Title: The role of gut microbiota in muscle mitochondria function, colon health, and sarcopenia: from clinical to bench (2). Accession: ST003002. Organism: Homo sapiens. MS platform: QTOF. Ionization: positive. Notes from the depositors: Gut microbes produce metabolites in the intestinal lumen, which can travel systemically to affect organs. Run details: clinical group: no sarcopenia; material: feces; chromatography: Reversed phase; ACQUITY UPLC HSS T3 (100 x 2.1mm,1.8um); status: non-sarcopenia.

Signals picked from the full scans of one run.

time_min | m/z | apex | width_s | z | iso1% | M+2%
7.36 | 297.242 | 3.9e2 | 13 | - | - | -
7.36 | 107.070 | 3.9e2 | 7 | - | - | -
7.39 | 318.300 | 2.9e2 | 4 | - | - | -
7.40 | 432.358 | 2.9e2 | 5 | - | - | -
7.41 | 537.284 | 4.6e2 | 19 | - | - | -
7.41 | 229.140 | 3.5e2 | 16 | - | - | -
7.42 | 262.982 | 7.6e2 | 44 | - | - | -
7.42 | 329.006 | 3.8e2 | 4 | - | - | -
7.42 | 327.008 | 3.7e2 | 4 | - | - | -
7.44 | 291.193 | 9.8e2 | 24 | - | - | -
7.44 | 80.948 | 3.2e2 | 11 | - | - | -
7.45 | 286.238 | 3.1e2 | 10 | - | - | -
7.47 | 323.183 | 2.7e2 | 4 | - | - | -
7.47 | 107.070 | 2.5e2 | 2 | - | - | -
7.48 | 94.041 | 4.5e2 | 77 | - | - | -
7.48 | 228.196 | 4.0e2 | 10 | - | - | -
7.48 | 321.240 | 3.4e2 | 6 | - | - | -
7.50 | 396.310 | 7.8e2 | 4 | - | - | -
7.51 | 251.201 | 7.0e2 | 12 | - | - | -
7.51 | 581.238 | 5.9e2 | 3 | - | - | -
7.51 | 364.269 | 3.2e2 | 3 | - | - | -
7.51 | 391.284 | 2.9e2 | 2 | - | - | -
7.51 | 353.228 | 3.0e2 | 7 | - | - | -
7.52 | 337.234 | 4.3e2 | 3 | - | - | -
7.53 | 281.247 | 6.7e2 | 6 | - | - | -
7.53 | 81.070 | 3.1e2 | 3 | - | - | -
7.54 | 282.279 | 5.6e2 | 2 | - | - | -
7.56 | 240.987 | 3.4e2 | 15 | - | - | -
7.58 | 407.302 | 9.2e2 | 3 | - | - | -
7.58 | 789.466 | 5.4e2 | 2 | - | - | -
7.59 | 434.312 | 5.6e2 | 3 | - | - | -
7.59 | 416.214 | 3.8e2 | 4 | - | - | -
7.60 | 80.948 | 2.3e2 | 2 | - | - | -
7.61 | 358.295 | 4.4e2 | 6 | - | - | -
7.65 | 426.261 | 7.6e2 | 3 | - | - | -
7.65 | 408.311 | 8.7e2 | 3 | - | - | -
7.65 | 498.242 | 7.7e2 | 3 | - | - | -
7.65 | 309.257 | 6.3e2 | 3 | - | - | -
7.67 | 309.205 | 4.5e2 | 6 | - | - | -
7.69 | 440.336 | 4.3e2 | 3 | - | - | -
